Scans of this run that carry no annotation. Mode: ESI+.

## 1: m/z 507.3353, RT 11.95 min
peaks <- data.frame(Mz = c(240.143, 243.121, 382.294, 437.240, 469.331, 476.300, 504.176, 504.286, 505.320, 507.329),
  rel_int = c(101, 96, 83, 150, 138, 89, 108, 108, 92, 1000))

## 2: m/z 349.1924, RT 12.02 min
peaks <- data.frame(Mz = c(103.983, 129.986, 146.084, 213.991, 293.706, 308.053, 312.335, 347.125, 347.169, 347.220),
  rel_int = c(452, 585, 467, 481, 437, 326, 407, 1000, 400, 370))

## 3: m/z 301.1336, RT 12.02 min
peaks <- data.frame(Mz = c(117.026, 141.019, 198.974, 200.208, 228.210, 266.251, 284.165, 298.344, 299.103, 299.228),
  rel_int = c(564, 513, 552, 539, 564, 474, 487, 552, 808, 1000))

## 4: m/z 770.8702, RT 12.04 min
peaks <- data.frame(Mz = c(158.968, 226.951, 281.276, 362.925, 430.913, 498.902, 566.890, 634.879, 702.863, 770.860),
  rel_int = c(165, 1000, 146, 466, 442, 424, 438, 473, 139, 146))

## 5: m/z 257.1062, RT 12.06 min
peaks <- data.frame(Mz = c(133.087, 163.047, 181.926, 184.114, 189.104, 190.089, 233.135, 239.142, 244.867, 252.184),
  rel_int = c(562, 829, 734, 719, 766, 562, 1000, 703, 719, 688))

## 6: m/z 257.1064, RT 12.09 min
peaks <- data.frame(Mz = c(109.102, 129.017, 133.105, 167.088, 177.117, 192.158, 216.264, 239.154, 240.146, 255.182),
  rel_int = c(709, 774, 822, 855, 758, 1000, 613, 516, 709, 581))

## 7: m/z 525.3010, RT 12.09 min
peaks <- data.frame(Mz = c(184.981, 232.989, 270.949, 298.357, 355.723, 389.006, 427.291, 490.824, 522.591, 523.564),
  rel_int = c(628, 680, 670, 793, 649, 773, 587, 598, 1000, 958))

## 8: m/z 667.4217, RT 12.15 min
peaks <- data.frame(Mz = c(133.098, 187.057, 212.121, 246.170, 303.225, 330.014, 498.914, 511.276, 664.448, 665.428),
  rel_int = c(447, 439, 504, 463, 1000, 439, 561, 455, 447, 593))

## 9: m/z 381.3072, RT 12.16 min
peaks <- data.frame(Mz = c(171.075, 175.943, 231.282, 264.274, 294.309, 336.212, 365.157, 375.131, 379.205, 379.273),
  rel_int = c(845, 845, 1000, 845, 1000, 828, 810, 707, 914, 828))

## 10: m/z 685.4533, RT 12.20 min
peaks <- data.frame(Mz = c(135.126, 281.056, 294.944, 409.349, 417.258, 431.076, 597.320, 683.433, 683.585, 683.673),
  rel_int = c(60, 55, 56, 70, 54, 61, 97, 1000, 66, 110))

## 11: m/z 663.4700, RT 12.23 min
peaks <- data.frame(Mz = c(383.139, 439.201, 440.213, 441.196, 495.267, 496.271, 497.265, 551.329, 607.386, 608.390),
  rel_int = c(277, 787, 326, 138, 1000, 259, 222, 179, 370, 157))

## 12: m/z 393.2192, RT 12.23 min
peaks <- data.frame(Mz = c(184.789, 200.137, 257.951, 265.958, 284.911, 292.295, 323.136, 349.242, 353.250, 391.189),
  rel_int = c(659, 591, 750, 670, 625, 636, 523, 545, 704, 1000))

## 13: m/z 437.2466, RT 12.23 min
peaks <- data.frame(Mz = c(135.008, 189.021, 199.097, 253.126, 357.179, 397.329, 398.376, 431.322, 434.389, 435.218),
  rel_int = c(538, 471, 509, 481, 567, 625, 529, 529, 500, 1000))

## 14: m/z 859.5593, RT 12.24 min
peaks <- data.frame(Mz = c(199.121, 201.115, 226.951, 245.948, 270.968, 441.293, 467.191, 533.276, 740.662, 855.585),
  rel_int = c(828, 922, 860, 922, 828, 985, 1000, 875, 938, 938))

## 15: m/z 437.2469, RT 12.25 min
peaks <- data.frame(Mz = c(137.103, 171.132, 193.086, 195.065, 351.111, 353.172, 359.722, 416.227, 425.688, 435.144),
  rel_int = c(778, 794, 778, 968, 1000, 809, 794, 952, 889, 937))

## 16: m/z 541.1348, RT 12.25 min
peaks <- data.frame(Mz = c(152.047, 265.962, 299.062, 301.064, 371.653, 404.912, 458.945, 521.130, 539.185, 539.310),
  rel_int = c(493, 739, 493, 846, 462, 585, 1000, 892, 500, 761))

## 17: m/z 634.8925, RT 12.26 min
peaks <- data.frame(Mz = c(147.079, 158.962, 226.950, 362.925, 430.913, 498.897, 569.308, 617.427, 632.646, 633.370),
  rel_int = c(150, 464, 1000, 545, 602, 336, 195, 211, 175, 152))

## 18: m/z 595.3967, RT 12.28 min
peaks <- data.frame(Mz = c(113.921, 178.999, 221.104, 525.290, 526.288, 559.323, 586.791, 592.388, 593.353, 593.640),
  rel_int = c(402, 440, 384, 1000, 547, 434, 402, 409, 478, 390))

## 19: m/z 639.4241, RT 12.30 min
peaks <- data.frame(Mz = c(132.986, 283.258, 300.985, 301.230, 367.387, 439.157, 468.322, 569.310, 570.317, 637.406),
  rel_int = c(770, 881, 460, 555, 627, 460, 468, 1000, 802, 873))

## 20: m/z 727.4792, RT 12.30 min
peaks <- data.frame(Mz = c(124.089, 226.968, 291.235, 565.953, 663.409, 685.435, 686.439, 687.441, 703.442, 725.449),
  rel_int = c(44, 40, 42, 38, 36, 1000, 490, 153, 38, 52))

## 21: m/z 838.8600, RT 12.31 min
peaks <- data.frame(Mz = c(173.081, 226.951, 265.960, 362.921, 430.911, 498.908, 566.883, 566.947, 634.872, 702.866),
  rel_int = c(178, 1000, 138, 161, 166, 207, 285, 138, 238, 384))

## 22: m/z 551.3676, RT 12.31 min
peaks <- data.frame(Mz = c(126.060, 150.100, 171.069, 186.088, 264.270, 472.914, 481.270, 489.035, 504.260, 549.859),
  rel_int = c(589, 617, 608, 561, 804, 598, 1000, 589, 888, 552))

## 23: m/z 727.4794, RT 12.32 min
peaks <- data.frame(Mz = c(156.076, 158.965, 217.111, 226.952, 527.891, 544.860, 606.829, 685.435, 686.436, 687.443),
  rel_int = c(82, 91, 85, 85, 79, 88, 82, 1000, 471, 210))

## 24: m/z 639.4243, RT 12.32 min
peaks <- data.frame(Mz = c(217.075, 226.948, 270.991, 295.006, 364.929, 365.134, 401.946, 553.284, 569.315, 637.392),
  rel_int = c(686, 696, 696, 578, 765, 559, 745, 882, 1000, 853))

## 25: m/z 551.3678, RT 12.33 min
peaks <- data.frame(Mz = c(186.091, 204.074, 320.004, 354.717, 481.266, 482.266, 485.308, 486.970, 548.447, 549.342),
  rel_int = c(487, 565, 504, 504, 1000, 565, 530, 496, 530, 487))

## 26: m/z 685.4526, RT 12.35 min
peaks <- data.frame(Mz = c(148.937, 305.030, 312.328, 500.470, 539.353, 575.406, 681.429, 682.341, 683.434, 683.620),
  rel_int = c(56, 48, 54, 51, 51, 48, 59, 47, 1000, 59))

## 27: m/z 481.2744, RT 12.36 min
peaks <- data.frame(Mz = c(119.051, 155.151, 177.115, 199.078, 209.035, 229.100, 437.242, 441.297, 470.270, 478.244),
  rel_int = c(757, 838, 878, 689, 824, 703, 851, 1000, 865, 797))

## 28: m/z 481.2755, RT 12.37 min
peaks <- data.frame(Mz = c(188.101, 210.118, 292.238, 297.365, 314.056, 351.143, 355.114, 441.294, 442.296, 479.258),
  rel_int = c(573, 500, 444, 492, 484, 444, 500, 1000, 718, 637))

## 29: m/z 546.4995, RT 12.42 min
peaks <- data.frame(Mz = c(296.333, 331.178, 412.852, 435.156, 457.851, 481.263, 488.407, 507.173, 529.371, 543.245),
  rel_int = c(246, 250, 254, 259, 254, 1000, 250, 237, 305, 229))

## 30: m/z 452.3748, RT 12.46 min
peaks <- data.frame(Mz = c(157.120, 186.064, 220.120, 245.114, 253.127, 280.076, 369.172, 381.301, 394.247, 404.280),
  rel_int = c(558, 579, 642, 569, 600, 579, 684, 1000, 548, 632))

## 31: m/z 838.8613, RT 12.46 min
peaks <- data.frame(Mz = c(158.965, 226.952, 294.938, 362.928, 430.914, 498.905, 566.892, 634.885, 702.864, 771.488),
  rel_int = c(186, 1000, 141, 177, 176, 149, 314, 169, 253, 218))

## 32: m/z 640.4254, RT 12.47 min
peaks <- data.frame(Mz = c(129.990, 145.959, 226.951, 265.959, 283.265, 286.115, 401.983, 420.892, 570.321, 637.368),
  rel_int = c(517, 542, 733, 566, 517, 550, 492, 500, 1000, 783))

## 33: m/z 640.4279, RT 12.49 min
peaks <- data.frame(Mz = c(127.039, 176.065, 216.924, 226.952, 265.974, 283.268, 569.312, 572.509, 575.378, 599.549),
  rel_int = c(345, 356, 328, 1000, 395, 299, 514, 316, 474, 311))

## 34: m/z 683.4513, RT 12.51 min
peaks <- data.frame(Mz = c(226.958, 239.089, 265.974, 359.037, 434.504, 438.369, 619.542, 680.601, 681.441, 683.453),
  rel_int = c(145, 53, 92, 55, 54, 53, 76, 61, 62, 1000))

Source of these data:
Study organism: Homo sapiens
Mass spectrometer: maXis
Preparation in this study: Samples extracted with ethyl acetate or methanol; analysed by LC-MS/MS on a maXis qTOF instrument.
Sample: extract: ethyl acetate; clinical group: cystic fibrosis
Data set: Lung cysticFibrosis tandemMS
Repository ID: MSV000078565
